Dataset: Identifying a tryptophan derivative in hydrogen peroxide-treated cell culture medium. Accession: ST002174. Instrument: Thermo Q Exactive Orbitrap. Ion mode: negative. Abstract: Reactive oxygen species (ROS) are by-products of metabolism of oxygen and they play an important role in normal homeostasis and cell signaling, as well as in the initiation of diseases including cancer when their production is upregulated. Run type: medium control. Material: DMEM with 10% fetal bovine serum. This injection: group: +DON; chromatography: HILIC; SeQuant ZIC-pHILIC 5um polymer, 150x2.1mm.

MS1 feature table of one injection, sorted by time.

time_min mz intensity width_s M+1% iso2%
2.70 217.084 1.7e5 16 - -
2.70 178.062 1.7e5 14 - -
2.70 179.057 1.6e5 20 - -
2.70 257.115 1.6e5 18 - -
2.70 180.077 1.6e5 24 - -
2.70 181.051 1.5e5 10 - -
2.70 149.082 1.5e5 20 - -
2.70 170.046 1.5e5 32 - -
2.70 215.068 1.5e5 14 - -
2.70 253.084 1.5e5 10 - -
2.70 205.073 1.5e5 27 - -
2.70 187.098 1.4e5 18 - -
2.70 173.057 1.4e5 16 - -
2.70 267.100 1.4e5 14 - -
2.70 220.084 1.4e5 12 - -
2.70 269.116 1.4e5 16 - -
2.70 152.082 1.4e5 36 - -
2.70 185.046 1.3e5 14 - -
2.70 240.100 1.3e5 18 - -
2.70 139.062 1.3e5 41 - -
2.70 232.084 1.3e5 20 - -
2.70 231.100 1.3e5 18 - -
2.70 270.111 1.3e5 22 - -
2.70 226.073 1.3e5 20 - -
2.70 195.067 1.3e5 12 - -
2.70 179.093 1.3e5 16 - -
2.70 219.088 1.3e5 12 - -
2.70 154.061 1.3e5 19 - -
2.70 207.088 1.2e5 32 - -
2.70 253.121 1.2e5 10 - -
2.70 309.280 1.2e5 17 - -
2.70 278.116 1.2e5 24 - -
2.70 489.255 1.2e5 10 - -
2.70 93.045 1.2e5 19 - -
2.70 192.088 1.2e5 26 - -
2.70 215.105 1.2e5 31 - -
2.70 296.127 1.2e5 12 - -
2.70 185.057 1.2e5 15 - -
2.70 297.061 1.2e5 12 - -
2.70 256.095 1.2e5 12 - -
2.70 176.046 1.1e5 8 - -
2.70 234.099 1.1e5 27 - -
2.70 199.098 1.1e5 16 - -
2.70 254.116 1.1e5 22 - -
2.70 475.239 1.1e5 13 - -
2.70 218.068 1.1e5 14 - -
2.70 176.093 1.1e5 18 - -
2.70 153.066 1.1e5 8 - -
2.70 137.071 1.1e5 49 - -
2.70 174.041 1.0e5 29 - -
2.70 205.109 1.0e5 16 - -
2.70 282.111 1.0e5 14 - -
2.70 246.100 1.0e5 15 - -
2.70 203.068 1.0e5 8 - -
2.70 212.057 1.0e5 16 - -
2.70 181.072 1.0e5 10 - -
2.70 95.060 1.0e5 39 - -
2.70 245.116 9.5e4 10 - -
2.70 96.044 9.5e4 14 - -
2.70 141.066 9.5e4 42 - -
2.70 244.120 9.4e4 22 - -
2.70 241.120 9.3e4 14 - -
2.70 268.095 9.2e4 14 - -
2.70 228.100 9.0e4 10 - -
2.70 217.073 8.9e4 16 - -
2.70 281.116 8.4e4 10 - -
2.70 206.068 8.2e4 35 - -
2.70 108.790 7.9e4 17 - -
2.70 84.044 7.7e4 33 - -
2.70 279.164 7.5e4 15 - -
2.70 143.082 7.4e4 14 - -
2.70 279.111 6.8e4 18 - -
2.70 258.111 6.8e4 16 - -
2.70 103.393 6.6e4 17 - -
2.74 283.111 2.0e5 14 - -
2.74 108.032 1.9e5 78 - -
2.74 104.024 1.7e5 58 - -
2.74 301.254 1.6e5 16 - -
2.74 255.159 1.4e5 20 - -
2.74 125.071 1.0e5 25 - -
2.74 251.202 9.9e4 20 - -
2.74 168.077 8.3e4 29 - -
2.74 331.264 8.1e4 12 - -
2.74 341.306 7.7e4 10 - -
2.74 177.041 7.3e4 60 - -
2.74 321.220 6.9e4 14 - -
2.74 76.010 6.9e4 10 - -
2.74 846.589 6.3e4 21 - -
2.77 183.011 2.1e5 19 - -
2.77 267.233 1.6e5 14 - -
2.77 269.122 1.5e5 14 - -
2.77 80.024 1.0e5 57 - -
2.77 792.543 1.0e5 22 - -
2.77 327.164 9.7e4 16 - -
2.77 70.282 8.8e4 10 - -
2.77 71.760 6.3e4 10 - -
2.81 293.212 2.5e5 16 - -
2.81 249.153 2.2e5 14 - -
2.81 305.249 2.2e5 18 - -
2.81 239.129 1.6e5 12 - -
2.81 299.259 1.6e5 16 - -
2.81 311.067 1.6e5 20 - -
2.81 255.305 1.3e5 16 - -
2.81 325.076 1.3e5 20 - -
2.81 280.265 1.3e5 10 - -
2.81 319.192 1.2e5 14 - -
2.81 275.202 1.1e5 16 - -
2.81 205.159 8.1e4 17 - -
2.81 388.156 7.4e4 14 - -
2.81 255.106 6.8e4 8 - -
2.81 312.291 6.0e4 10 - -
2.81 239.202 5.8e4 16 - -
2.81 335.223 5.6e4 20 - -
2.81 195.968 5.6e4 71 - -
2.81 279.347 4.6e4 12 - -
2.84 301.217 2.3e5 23 - -
2.84 213.186 2.2e5 13 - -
2.84 295.155 1.4e5 13 - -
2.84 249.149 1.3e5 21 - -
2.84 355.168 9.8e4 15 - -
2.84 311.223 9.6e4 13 - -
2.84 242.070 9.5e4 13 - -
2.84 307.155 8.6e4 11 - -
2.84 195.138 8.2e4 7 - -
2.84 497.169 8.2e4 9 - -
2.84 449.151 6.8e4 16 - -
2.84 233.155 6.5e4 21 - -
2.84 763.564 6.4e4 25 - -
2.84 373.296 4.9e4 16 - -
2.84 619.291 4.3e4 16 - -
2.88 225.186 2.3e5 12 - -
2.88 244.138 1.8e5 11 - -
2.88 270.244 1.8e5 15 - -
2.88 220.146 1.7e5 13 - -
2.88 385.179 1.5e5 15 - -
2.88 313.239 1.3e5 15 - -
2.88 380.137 1.2e5 17 - -
2.88 207.139 1.2e5 21 - -
2.88 197.154 1.2e5 13 - -
2.88 315.254 1.2e5 15 - -
2.88 256.192 1.1e5 15 - -
2.88 135.044 9.7e4 23 - -
2.88 209.154 8.4e4 17 - -
2.88 283.170 6.5e4 21 - -
2.88 293.085 6.4e4 9 - -
2.88 321.171 6.4e4 11 - -
2.88 243.197 5.8e4 13 - -
2.88 225.149 5.7e4 20 - -
2.88 319.228 5.7e4 21 - -
2.88 229.144 5.3e4 16 - -
2.88 267.160 4.6e4 15 - -
2.90 269.140 2.6e5 15 - -
2.90 248.145 1.5e5 11 - -
2.90 285.207 7.9e4 22 - -
2.90 241.144 7.4e4 19 - -
2.90 227.165 5.7e4 11 - -
2.90 524.301 5.4e4 11 - -
2.90 119.049 4.3e4 20 - -
2.90 327.218 4.3e4 14 - -
2.93 106.059 2.5e5 9 - -
2.93 247.072 8.1e4 17 - -
2.93 134.864 6.6e4 32 - -
2.93 173.066 4.5e4 14 - -
2.96 234.064 2.1e5 17 - -
2.96 187.133 1.2e5 12 - -
2.96 213.149 8.7e4 14 - -
2.96 217.967 7.7e4 7 - -
2.96 183.138 7.5e4 13 - -
2.96 211.134 7.3e4 16 - -
2.96 226.110 7.1e4 12 - -
2.96 315.197 6.5e4 16 - -
2.96 122.054 6.4e4 17 - -
2.96 115.029 6.2e4 34 - -
2.96 172.051 6.1e4 13 - -
2.96 218.068 5.8e4 11 - -
2.96 240.089 5.8e4 52 - -
2.96 250.085 4.7e4 16 - -
2.96 174.086 4.6e4 51 - -
2.96 124.059 4.3e4 34 - -
2.96 148.087 4.3e4 25 - -
2.96 241.121 4.3e4 12 - -
2.96 109.019 4.3e4 30 - -
2.96 144.043 4.2e4 50 - -
2.96 186.041 4.0e4 16 - -
2.96 99.055 4.0e4 74 - -
2.99 286.091 1.8e5 16 - -
2.99 599.323 1.7e5 19 - -
2.99 253.145 1.7e5 19 - -
2.99 582.343 1.4e5 14 - -
2.99 169.123 1.4e5 12 - -
2.99 365.140 9.4e4 16 - -
2.99 107.056 8.4e4 11 - -
2.99 221.131 8.0e4 11 - -
2.99 105.059 8.0e4 11 - -
2.99 270.208 7.7e4 11 - -
2.99 204.946 7.6e4 9 - -
2.99 311.186 7.4e4 9 - -
2.99 201.149 6.1e4 16 - -
2.99 480.311 5.9e4 14 - -
2.99 112.039 5.8e4 41 - -
